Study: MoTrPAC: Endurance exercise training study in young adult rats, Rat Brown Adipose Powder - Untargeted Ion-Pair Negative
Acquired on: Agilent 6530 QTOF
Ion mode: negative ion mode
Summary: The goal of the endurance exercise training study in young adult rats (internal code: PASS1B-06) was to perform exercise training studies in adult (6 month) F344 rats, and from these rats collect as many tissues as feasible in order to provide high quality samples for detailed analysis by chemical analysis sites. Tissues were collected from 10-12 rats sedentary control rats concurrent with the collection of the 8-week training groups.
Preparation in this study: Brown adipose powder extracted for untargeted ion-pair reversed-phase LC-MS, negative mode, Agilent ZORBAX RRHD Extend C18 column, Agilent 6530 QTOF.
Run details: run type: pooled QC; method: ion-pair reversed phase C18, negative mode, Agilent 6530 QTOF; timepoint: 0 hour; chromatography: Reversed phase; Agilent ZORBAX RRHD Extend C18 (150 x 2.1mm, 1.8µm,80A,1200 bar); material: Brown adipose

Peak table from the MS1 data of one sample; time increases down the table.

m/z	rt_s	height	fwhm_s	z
973.626	924	3.1e3	6	1
363.221	924	2.9e3	5	-
818.205	924	2.7e3	6	-
547.325	924	2.0e3	4	-
601.350	924	1.9e3	7	-
563.272	925	8.6e3	6	1
1163.646	925	5.4e3	6	1
665.341	925	4.8e3	6	1
662.366	925	4.4e3	7	1
648.249	925	4.1e3	6	-
733.228	925	3.4e3	6	1
999.641	925	2.5e3	5	-
903.182	925	2.4e3	5	-
1104.684	926	7.2e3	4	1
1178.180	926	6.4e3	8	1
1189.662	926	3.6e3	5	1
715.370	926	2.5e3	4	-
566.348	926	2.4e3	7	-
435.129	927	7.7e3	5	1
729.386	927	5.6e3	6	1
633.352	927	3.2e3	5	-
498.248	927	3.1e3	8	-
537.417	927	2.5e3	8	-
611.426	927	2.2e3	4	-
420.198	928	7.8e3	6	1
395.249	928	6.9e3	5	1
417.224	928	5.3e3	6	1
435.252	928	3.5e3	9	1
423.174	928	2.5e3	7	-
821.434	928	2.4e3	4	1
432.155	928	2.3e3	8	-
859.543	928	2.3e3	4	1
655.472	929	8.2e3	4	1
848.582	929	7.0e3	5	1
315.233	929	6.2e3	5	-
822.566	929	6.2e3	5	1
509.147	929	4.8e3	5	-
279.233	929	3.5e3	6	-
457.400	929	2.6e3	7	1
397.153	929	1.9e3	17	-
494.214	930	3.8e3	5	-
497.187	930	2.9e3	5	-
491.239	930	2.2e3	4	-
126.989	930	2.2e3	18	-
439.274	931	6.2e3	5	1
854.254	932	6.3e3	5	1
1024.208	932	3.9e3	6	-
939.232	932	3.8e3	6	1
1109.187	932	3.0e3	5	1
654.363	932	3.0e3	6	-
526.460	932	2.3e3	12	-
1194.164	932	2.1e3	5	-
640.348	932	1.9e3	6	-
606.239	933	7.1e3	6	1
691.216	933	6.8e3	6	1
776.193	933	6.0e3	5	1
861.170	933	4.9e3	5	1
483.300	933	4.6e3	5	-
743.447	933	3.2e3	9	1
580.117	933	2.8e3	37	-
1116.102	933	2.4e3	6	-
499.281	933	2.2e3	4	-
946.149	934	4.3e3	5	1
824.587	934	3.5e3	6	1
527.329	934	3.5e3	5	-
1031.126	934	3.4e3	5	-
579.439	934	2.1e3	5	-
467.239	935	6.5e3	5	1
798.565	935	5.3e3	6	1
538.351	935	5.0e3	7	-
714.432	935	4.7e3	4	1
487.139	935	3.8e3	6	-
482.168	935	3.0e3	4	-
665.095	935	2.9e3	32	-
539.355	935	2.9e3	5	-
782.568	935	2.8e3	5	-
555.191	935	2.7e3	4	-
711.281	935	2.7e3	7	-
486.148	935	2.5e3	5	-
796.258	935	2.5e3	6	-
881.234	935	2.2e3	5	-
750.072	935	2.1e3	31	-
626.305	935	2.0e3	6	-
726.390	935	1.9e3	4	-
473.188	936	8.1e3	5	1
609.352	936	4.4e3	8	1
737.487	936	3.2e3	5	1
313.169	936	3.1e3	44	-
623.415	936	2.3e3	8	1
606.379	936	2.0e3	5	-
609.276	937	7.6e3	5	1
631.259	937	4.9e3	5	-
716.236	937	4.2e3	5	-
466.295	937	3.6e3	5	-
520.313	937	3.5e3	6	-
358.297	937	3.2e3	5	-
801.213	937	2.9e3	5	-
886.191	937	2.7e3	6	-
445.331	937	2.1e3	12	-
812.584	937	1.9e3	5	-
546.283	938	2.4e3	11	-
971.168	938	2.0e3	4	-
650.369	938	1.9e3	8	-
632.257	939	5.5e3	7	-
826.270	939	5.5e3	6	1
911.247	939	5.4e3	6	1
656.315	939	4.8e3	6	1
741.293	939	4.1e3	5	1
996.224	939	3.3e3	6	-
972.166	939	3.2e3	7	1
1166.178	939	2.6e3	6	1
1057.142	939	2.6e3	6	-
463.141	940	7.9e3	8	1
547.278	940	7.0e3	6	1
774.565	940	5.8e3	7	-
789.584	940	5.5e3	5	-
717.233	940	5.4e3	7	1
802.211	940	5.2e3	6	1
887.189	940	3.8e3	6	-
968.659	940	3.7e3	4	1
764.521	940	3.0e3	5	-
1081.203	940	2.8e3	7	1
616.169	940	2.7e3	6	-
800.581	940	2.6e3	6	1
422.177	940	2.5e3	7	1
533.396	940	2.5e3	6	-
1142.121	940	2.4e3	6	-
1047.683	940	2.1e3	4	-
619.144	940	2.0e3	5	-
745.461	941	8.0e3	5	1
748.437	941	7.9e3	6	1
379.158	941	7.3e3	5	1
531.191	941	6.7e3	6	-
277.524	941	4.9e3	4	-
751.411	941	4.5e3	6	1
534.166	941	3.8e3	7	-
595.320	941	3.7e3	5	-
642.393	941	3.5e3	4	-
525.243	941	3.2e3	7	-
750.640	941	2.9e3	7	1
521.457	941	2.7e3	6	-
678.391	941	2.6e3	7	1
833.414	941	2.6e3	4	-
830.439	941	2.4e3	4	-
947.866	941	2.2e3	7	1
613.194	941	2.0e3	6	-
1050.658	941	2.0e3	4	1
543.439	941	2.0e3	8	-
609.527	942	6.3e3	8	1
528.217	942	5.5e3	7	1
530.423	942	2.3e3	6	-
462.148	943	4.7e3	8	-
458.169	943	2.4e3	10	-
990.989	943	2.0e3	31	-
438.298	943	2.0e3	4	-
896.978	944	2.1e3	22	-
713.472	944	1.9e3	4	-
651.079	945	3.7e3	33	-
802.597	945	3.3e3	6	1
384.313	945	2.9e3	5	-
628.321	945	2.9e3	6	-
713.296	945	2.8e3	7	-
716.449	945	1.9e3	4	-
883.250	945	1.9e3	6	1
480.310	946	7.3e3	6	-
681.487	946	7.0e3	4	1
540.368	946	5.5e3	7	1
852.613	946	4.5e3	7	1
511.161	946	3.1e3	5	-
387.287	946	3.0e3	4	-
621.335	946	3.0e3	6	-
798.275	946	2.8e3	7	-
499.204	946	2.7e3	4	-
496.230	946	2.5e3	6	-
968.229	946	2.2e3	6	-
493.256	946	2.0e3	6	-
409.265	946	2.0e3	4	-
1095.218	947	8.5e3	8	-
316.921	947	7.6e3	32	-
805.442	947	2.7e3	5	1
465.299	947	2.1e3	7	-
1180.194	948	8.3e3	6	-
494.300	948	5.8e3	77	1
664.384	948	2.9e3	11	1
790.597	948	2.9e3	6	1
835.049	948	2.2e3	35	-
349.236	949	8.6e3	6	1
352.211	949	8.4e3	6	1
472.248	949	3.0e3	6	-
390.001	949	1.9e3	17	-
1122.996	950	3.8e3	25	-
313.171	950	2.3e3	10	-
434.213	950	2.2e3	4	-
352.245	951	3.4e3	21	-
953.042	951	3.3e3	30	1
920.026	951	2.3e3	10	-
317.249	952	5.3e3	6	1
566.383	952	3.8e3	6	1
701.400	952	2.8e3	6	1
906.011	952	2.2e3	31	-
1039.233	952	1.9e3	15	-
481.124	953	3.7e3	18	-
954.254	953	3.0e3	9	-
433.333	953	2.3e3	5	-
62.990	953	2.0e3	14	-
610.375	953	2.0e3	8	-
1124.209	953	2.0e3	17	-
231.944	954	7.2e3	33	-
250.145	954	5.4e3	5	-
715.416	954	5.1e3	6	1
1038.020	954	3.8e3	30	1
593.479	954	3.6e3	15	1
736.057	954	3.2e3	31	1
877.498	954	2.5e3	8	1
450.299	954	2.4e3	6	-
403.289	954	2.0e3	4	-
487.160	955	3.2e3	5	-
566.102	955	3.2e3	35	-
126.989	955	2.6e3	13	-
821.034	955	2.4e3	31	-
823.614	955	2.1e3	32	-
910.996	955	1.9e3	8	-
552.353	956	6.1e3	6	-
868.064	956	4.3e3	31	1
633.487	956	3.3e3	4	-
472.232	956	3.2e3	5	-
574.334	956	3.1e3	7	-
491.321	956	2.7e3	13	-
656.473	956	2.2e3	13	1
744.290	956	2.1e3	4	-
475.206	956	2.0e3	4	-
829.268	956	1.9e3	5	-
389.309	957	8.6e3	8	-
820.220	957	8.1e3	5	1
905.198	957	6.3e3	5	1
1075.153	957	5.6e3	4	-
990.177	957	5.4e3	5	-
562.358	958	4.5e3	8	-
543.306	958	2.9e3	5	-
1088.650	959	6.1e3	4	1
828.612	959	5.9e3	9	1
835.549	959	4.7e3	6	1
562.312	959	4.2e3	6	1
1173.628	959	3.1e3	5	1
499.365	959	2.3e3	7	-
441.250	959	2.2e3	4	-
283.264	960	7.5e3	18	1
568.362	960	5.6e3	5	-
143.991	960	4.3e3	27	-
834.532	960	3.9e3	7	-
437.267	960	2.6e3	9	1
746.384	960	2.2e3	5	-
508.341	961	7.4e3	7	1
611.526	961	4.7e3	5	-
523.328	961	4.3e3	5	1
558.331	961	2.9e3	7	1
749.358	961	2.7e3	9	1
848.548	961	2.5e3	7	1
1190.719	961	2.2e3	5	1
356.268	962	3.7e3	4	-
391.252	962	2.5e3	3	-
752.333	963	4.6e3	9	1
948.554	963	4.1e3	5	1
584.473	963	3.4e3	8	-
434.170	963	2.6e3	9	-
1051.516	963	2.2e3	14	1
431.353	963	1.9e3	6	-
1056.818	964	6.3e3	6	1
697.462	964	5.9e3	6	1
945.577	964	4.6e3	6	1
942.603	964	3.7e3	5	1
398.177	964	3.0e3	7	-
630.388	964	2.8e3	7	1
414.359	964	2.8e3	7	-
1138.821	964	2.5e3	5	1
1030.554	964	1.9e3	5	-
504.217	965	5.9e3	6	1
893.680	965	5.4e3	5	1
586.531	965	4.9e3	4	1
700.436	965	4.6e3	6	1
507.192	965	4.3e3	6	-
355.158	965	3.6e3	5	1
594.396	965	2.4e3	6	1
703.413	965	1.9e3	5	-
501.243	966	3.6e3	5	1
608.394	966	2.6e3	7	-
510.167	966	2.0e3	7	-
509.394	966	1.9e3	6	-
549.343	967	6.5e3	6	1
612.344	967	6.0e3	6	1
611.368	967	5.2e3	6	-
595.494	968	2.3e3	17	-
732.453	970	2.7e3	7	1
886.613	971	3.9e3	5	1
424.191	971	3.6e3	8	-
613.524	971	3.3e3	6	1
889.588	971	2.9e3	9	1
682.421	971	2.6e3	8	-
854.627	971	2.6e3	5	1
1021.741	971	2.2e3	5	-
717.504	972	8.3e3	6	1
749.492	972	8.1e3	5	1
939.739	972	5.4e3	6	1
527.258	972	4.0e3	8	1
720.478	972	3.7e3	6	1
685.519	972	3.6e3	5	1
646.426	972	3.5e3	4	1
837.444	972	2.8e3	5	1
317.225	972	2.7e3	7	-
618.185	972	2.7e3	7	-
1053.725	972	2.3e3	5	-
427.168	972	1.9e3	5	-
971.726	973	8.7e3	6	1
381.174	973	8.5e3	6	1
752.468	973	7.7e3	7	1
533.207	973	6.2e3	8	1
755.441	973	3.2e3	7	1
974.703	973	2.5e3	6	1
535.412	973	2.5e3	8	-
834.469	973	2.3e3	5	1
426.174	973	2.2e3	6	-
429.210	973	2.1e3	7	-
530.232	974	6.8e3	8	1
536.181	974	4.2e3	8	-
754.672	974	2.5e3	6	1
615.211	974	2.4e3	8	-
611.544	975	6.0e3	11	1
949.879	975	2.5e3	11	1
818.629	975	1.9e3	7	1
460.185	977	3.4e3	11	-
939.278	977	2.2e3	5	-
549.292	978	8.2e3	6	1
719.248	978	6.9e3	6	1
634.271	978	6.5e3	6	1
804.225	978	6.2e3	6	-
974.180	978	4.8e3	7	1
889.204	978	3.9e3	7	1
1059.159	978	3.3e3	6	-
1144.137	978	2.6e3	6	-
319.264	978	2.4e3	8	-
546.314	978	2.0e3	5	-
551.505	979	2.8e3	6	1
573.486	980	2.5e3	6	-
373.297	980	2.3e3	5	-
436.228	980	1.9e3	5	-
354.227	981	7.7e3	6	1
351.252	981	6.7e3	6	-
1038.018	981	4.9e3	66	1
569.358	981	3.6e3	8	-
418.300	982	2.3e3	6	-
451.161	982	2.1e3	4	-
981.956	982	1.9e3	42	-
387.025	983	2.4e3	8	-
1075.966	983	2.2e3	38	-
492.320	984	3.9e3	12	1
391.294	984	3.1e3	8	-
665.095	984	2.8e3	62	-
995.972	984	1.9e3	47	-
868.064	985	4.3e3	72	-
566.101	985	3.5e3	72	1
443.248	985	3.0e3	6	-
444.316	985	2.6e3	6	-
920.027	985	2.0e3	66	-
596.393	986	3.7e3	9	1
854.300	986	2.1e3	7	-
506.243	986	2.1e3	5	-
869.276	986	2.1e3	46	-
684.345	986	2.0e3	9	1
637.520	987	5.4e3	5	1
615.536	987	4.2e3	5	1
386.327	987	4.2e3	6	-
467.288	987	4.1e3	7	1
651.079	987	4.0e3	69	-
489.177	987	4.0e3	6	-
474.245	987	3.6e3	6	-
399.322	987	2.7e3	57	-
352.246	987	2.1e3	5	-
896.978	987	2.0e3	65	-
494.304	988	4.5e3	13	-
1124.209	988	3.1e3	28	-
477.220	988	2.2e3	7	-
861.507	989	2.5e3	5	-
357.281	990	5.3e3	9	1
295.264	990	4.5e3	7	-
736.057	990	3.2e3	55	-
821.034	991	2.9e3	62	-
451.162	991	2.8e3	6	-
436.229	991	2.7e3	5	-
954.254	991	2.6e3	40	-
1005.004	991	1.9e3	35	-
417.322	992	3.4e3	6	-
539.505	992	3.0e3	4	1
580.118	992	2.7e3	62	-
561.485	992	2.2e3	5	-
433.254	992	2.0e3	7	-
337.236	993	2.3e3	36	-
125.983	993	1.9e3	13	-
812.001	993	1.9e3	53	-
316.921	995	8.3e3	72	-
1122.996	995	4.7e3	65	-
